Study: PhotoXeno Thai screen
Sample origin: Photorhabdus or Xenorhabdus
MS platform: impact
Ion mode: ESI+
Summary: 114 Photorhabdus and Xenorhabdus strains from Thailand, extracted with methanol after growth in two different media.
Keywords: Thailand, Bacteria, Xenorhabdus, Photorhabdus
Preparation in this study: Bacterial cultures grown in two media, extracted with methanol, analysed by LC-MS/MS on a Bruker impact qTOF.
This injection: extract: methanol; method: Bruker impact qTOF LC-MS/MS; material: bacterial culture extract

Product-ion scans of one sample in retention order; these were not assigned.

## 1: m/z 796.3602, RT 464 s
mass:
796.364,354.275,133.086,100.111,177.112,794.401,102.067,665.329,144.076,481.373,752.341,166.089,124.080,146.093,188.104,224.164,355.280,326.243,221.138,155.098,552.246,227.175
Abundance:
10000,3306,2415,1989,1246,1103,1061,1060,1037,967,670,640,630,529,514,467,461,425,414,408,406,401

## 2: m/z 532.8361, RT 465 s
mass:
133.086,124.080,532.840,102.067,177.113,146.093,155.099,340.260,100.111,221.139,185.165,199.126,168.107,326.243,213.160,329.182,476.299,117.090,518.843,354.275,144.076,142.087
Abundance:
10000,7466,7275,7148,4097,3242,2649,1866,1840,1765,1671,1526,1417,1328,1276,1228,1094,1003,985,969,889,870

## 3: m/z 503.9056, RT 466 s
mass:
100.111,368.290,156.101,241.191,503.909,128.106,369.294,213.196,283.202,383.817,101.114,224.165,382.306,384.319
Abundance:
10000,6318,2988,1656,1567,1528,1310,1127,847,700,623,477,462,358

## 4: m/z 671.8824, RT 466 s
mass:
133.085,124.080,102.067,177.112,146.093,155.099,221.139,340.259,439.328,117.090,166.090,144.077,168.107,199.125,326.244,188.103,190.120,210.116,265.164,243.151,232.128,131.070
Abundance:
10000,5083,4934,4719,3389,2245,1965,1940,1932,1825,1578,1570,1534,1508,1499,1458,879,878,852,814,760,674

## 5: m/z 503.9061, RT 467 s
mass:
100.111,368.291,156.102,503.910,241.191,128.106,369.294,213.196,383.818,283.202,101.114,224.164,382.307,384.320
Abundance:
10000,6680,2798,1787,1548,1417,1323,1109,790,757,641,446,441,386

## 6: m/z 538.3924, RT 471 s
mass:
100.111,142.086,114.091,133.085,156.102,102.066,354.274,128.107,340.259,124.080,199.181,224.164,177.112,227.176,210.149,185.164,101.115,269.187,146.095,368.292,355.279,481.375
Abundance:
10000,4136,3538,3262,2781,2715,2668,2439,2285,2173,1396,1082,1077,1069,1065,917,854,825,760,737,692,649

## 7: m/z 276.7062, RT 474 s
mass:
220.088,150.129,114.091,185.165,213.159,192.094,205.102,196.133,235.112,203.085,191.085,208.089,236.083,197.136,214.162,182.118,142.086,206.171,186.168,221.096,219.080,202.077
Abundance:
10000,5605,3816,3035,2793,2566,2234,1504,1093,1078,730,617,614,581,560,551,506,456,441,384,378,349

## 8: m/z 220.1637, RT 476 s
mass:
191.087,203.085,192.092,202.079,193.100,185.165,128.063,105.070,115.054,117.071,146.059,204.090,122.096,208.087,95.083,134.955,116.106,149.024,141.157,168.023,127.981,114.090
Abundance:
10000,8784,8203,5991,4392,3494,3333,2595,2435,2435,2019,1987,1891,1891,1827,1763,1603,1571,1538,1475,1410,1346

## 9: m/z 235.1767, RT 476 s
mass:
207.080,208.087,139.087,165.069,178.078,190.078,121.030,220.087,221.093,192.087,203.081,103.053,97.076,202.136,110.060,193.098,210.969,105.068,114.130,116.970,159.087,117.068
Abundance:
10000,5117,2734,2664,2664,1682,1309,1309,1168,1052,1052,1028,1005,958,934,934,888,864,771,748,677,654

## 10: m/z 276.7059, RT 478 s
mass:
220.089,192.094,205.101,150.129,213.160,235.111,114.090,185.165,203.086,196.133,231.081,191.086,221.094,142.088,115.052
Abundance:
10000,2998,2058,1829,1260,1141,1089,1087,1064,663,501,403,343,307,305

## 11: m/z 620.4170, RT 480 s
mass:
142.086,133.085,114.091,102.066,124.080,386.247,177.112,156.102,100.111,146.093,128.107,269.186,499.330,259.147,144.076,118.068,166.090,155.099,372.232,387.250,168.107,210.149
Abundance:
10000,8477,6362,6157,4900,4402,3115,2878,2771,2489,1847,1813,1613,1503,1469,1448,1243,1222,991,981,955,881

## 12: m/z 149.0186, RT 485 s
mass:
103.054,121.039,121.027,131.050,97.066,99.998,132.068,112.119,104.054,131.962,130.065,111.046,115.944,124.112,122.039,118.061,134.978,135.105,99.009,134.065,144.074,100.953
Abundance:
10000,3972,3098,1582,1313,1246,1212,1077,1044,977,842,775,775,741,707,673,673,640,606,606,606,539

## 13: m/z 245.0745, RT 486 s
mass:
120.080,98.059,100.111,123.004,198.223,129.087,115.052,154.071,150.894,153.062,142.002,114.090,137.033,128.069,141.068,217.132,105.069,112.072,138.004,181.137,221.118,95.100
Abundance:
10000,4690,4482,3862,3723,3518,3171,2690,2483,2413,2345,2275,2275,2207,2137,2069,2000,1931,1931,1931,1862,1793

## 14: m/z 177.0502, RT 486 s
mass:
149.023,128.062,121.028,115.054,122.030,103.054,101.003,100.075,117.070,129.067,107.997,126.972,155.060,110.952,114.992,121.064,104.024,108.065,96.078,128.949,130.070,159.085
Abundance:
10000,5615,5566,4434,2452,2264,2217,1650,1604,1510,1462,1462,1415,1321,1321,1273,1226,1226,1179,1179,1179,1179

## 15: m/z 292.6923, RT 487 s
mass:
236.084,273.189,251.107,208.088,291.150,221.097,185.107,219.081,144.081,213.103,107.049,129.102,97.100,203.082,237.087,274.190,275.208,107.084,95.085,279.105,131.047,216.232
Abundance:
10000,3962,3311,3296,3030,1532,1428,1368,1003,924,909,795,687,623,573,548,529,524,499,494,489,445

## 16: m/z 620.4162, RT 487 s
mass:
133.085,102.066,124.080,227.176,199.181,142.086,120.080,372.232,233.165,177.112,374.244,146.093,261.160,114.091,155.099,245.185,166.090,618.421,117.090,144.076,168.107,392.255
Abundance:
10000,7363,6797,6621,3813,3684,3584,3440,3186,3147,2866,2773,2737,2443,1881,1881,1776,1588,1522,1472,1277,1106

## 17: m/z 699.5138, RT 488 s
mass:
340.260,100.111,467.359,133.085,354.275,341.263,102.067,124.080,227.175,224.165,177.112,159.092,210.148,468.364,146.093,199.180,594.459,213.160,301.118,388.166,117.090,155.099
Abundance:
10000,4202,3352,3252,2174,2064,1875,1787,1533,1393,1356,1187,1176,1164,857,837,834,767,690,640,526,525

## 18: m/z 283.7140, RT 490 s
mass:
220.088,192.093,100.110,205.101,221.092,203.084,235.112,157.137,114.090,191.086,196.133,185.165,204.091,193.098,227.175,199.180,236.112,202.080,213.160,150.129,263.107,222.095
Abundance:
10000,2615,2556,2076,1930,1320,1312,998,874,831,795,750,732,560,522,392,385,357,355,334,327,322

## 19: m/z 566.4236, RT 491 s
mass:
133.085,102.066,124.080,340.259,177.112,146.093,196.133,100.111,326.244,210.149,566.427,155.099,144.077,453.343,142.086,227.177,128.106,111.072,168.107,114.091,213.160,117.090
Abundance:
10000,7476,6333,3250,3140,2563,2524,2256,2250,2197,1805,1426,1276,1214,1160,887,814,784,707,690,687,674

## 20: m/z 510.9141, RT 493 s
mass:
133.085,102.066,156.102,124.080,177.112,146.094,100.111,155.098,128.106,510.918,255.205,199.124,221.139,382.307,144.075,168.106,326.248,494.417,129.111,117.089,447.866,99.079
Abundance:
10000,8081,7471,5361,3533,3037,2974,2524,2499,1118,1107,1060,975,907,849,849,833,780,722,622,622,606

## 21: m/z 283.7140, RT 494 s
mass:
248.107,220.088,189.079,220.112,174.055,100.111,192.093,249.110,205.101,203.085,117.069,280.134,150.129,221.093,115.053,221.115,235.112,190.081,204.092,104.049,281.137,230.098
Abundance:
10000,9937,5898,4895,4778,4272,4011,3103,2744,2610,2300,2194,2156,1827,1493,1400,1326,1300,1188,1050,986,892

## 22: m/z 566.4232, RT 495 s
mass:
102.066,133.085,210.149,124.080,326.244,146.093,177.112,566.426,100.111,213.159,453.344,327.249,156.102,155.098,128.107,196.134,185.165,439.328,168.107,211.152,166.091,129.102
Abundance:
10000,9648,7407,6357,5518,3435,3098,2817,2483,1715,1678,1390,1234,1153,1091,1083,1062,1049,1023,955,893,867

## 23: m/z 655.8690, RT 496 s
mass:
133.086,124.080,177.112,102.067,146.093,144.076,221.139,166.090,168.107,155.099,117.090,328.186,188.103,99.079,190.120,199.126,210.116,441.272,131.070,265.165,232.130,254.142
Abundance:
10000,5356,4790,4277,3347,1978,1796,1709,1630,1610,1450,1309,1201,1074,979,939,833,804,778,732,702,696

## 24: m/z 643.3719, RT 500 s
mass:
133.085,124.080,102.066,177.112,146.093,356.218,469.302,258.145,155.099,144.076,166.090,221.138,168.107,117.090,188.104,199.125,328.223,389.186,210.116,99.079,232.129,129.101
Abundance:
10000,5884,5249,4724,3320,3215,2744,2255,2089,1973,1808,1781,1603,1572,1466,1367,1266,1061,1056,1054,904,886

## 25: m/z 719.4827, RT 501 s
mass:
358.216,133.085,485.315,372.231,118.068,245.132,217.137,210.149,142.086,100.111,359.219,471.300,124.080,102.066,598.399,177.112,486.318,196.133,144.077,159.092,146.093,114.091
Abundance:
10000,3770,3704,3069,2917,2761,2295,2058,2035,1855,1816,1761,1726,1544,1505,1453,1259,1155,1050,1050,995,957

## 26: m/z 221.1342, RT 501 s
mass:
149.023,191.085,192.092,165.069,134.953,118.924,121.028,190.078,150.026,193.094,219.092,100.932,115.054,132.936,162.096,119.048,105.069,158.048,95.013,168.962,101.949,107.010
Abundance:
10000,7188,3784,1312,1216,1198,1198,970,856,837,760,742,742,742,723,665,646,646,551,551,532,532

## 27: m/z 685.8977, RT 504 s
mass:
326.244,133.086,439.328,177.112,124.080,312.228,102.067,453.344,566.428,327.246,146.093,340.259,440.331,356.218,155.099,221.139,144.077,166.090,213.160,168.107,469.303,117.090
Abundance:
10000,4636,3940,2321,2257,2247,2037,1971,1962,1586,1538,1243,1100,984,939,911,876,843,822,815,759,698

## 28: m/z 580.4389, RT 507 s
mass:
133.085,102.066,124.080,129.102,177.112,146.093,100.111,243.182,580.443,210.149,340.259,144.076,168.107,117.090,166.089,155.099,221.138,131.070,134.089,210.116,156.101,128.107
Abundance:
10000,7217,6255,4294,3071,2769,2588,2539,1719,1646,1566,1528,1365,1213,1145,1020,815,725,636,594,579,545

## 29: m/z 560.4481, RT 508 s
mass:
133.085,102.066,124.080,177.112,146.094,326.244,155.098,221.137,100.111,354.276,168.107,117.090,199.125,368.291,166.089,144.075,213.159,156.102,188.103,134.089,439.327,190.119
Abundance:
10000,5962,5464,4788,3599,2896,2522,2125,1827,1696,1572,1472,1138,1007,1003,933,870,818,794,780,731,704

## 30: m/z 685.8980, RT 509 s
mass:
133.086,326.244,370.234,124.080,453.344,483.317,177.112,340.260,102.067,312.228,439.328,566.427,329.182,146.093,230.248,144.076,342.239,117.090,155.098,221.138,188.102,460.224
Abundance:
10000,8989,6421,5405,4941,4756,4429,4048,3987,3894,3704,2979,2839,2815,2465,2151,2064,2030,2013,1835,1825,1815
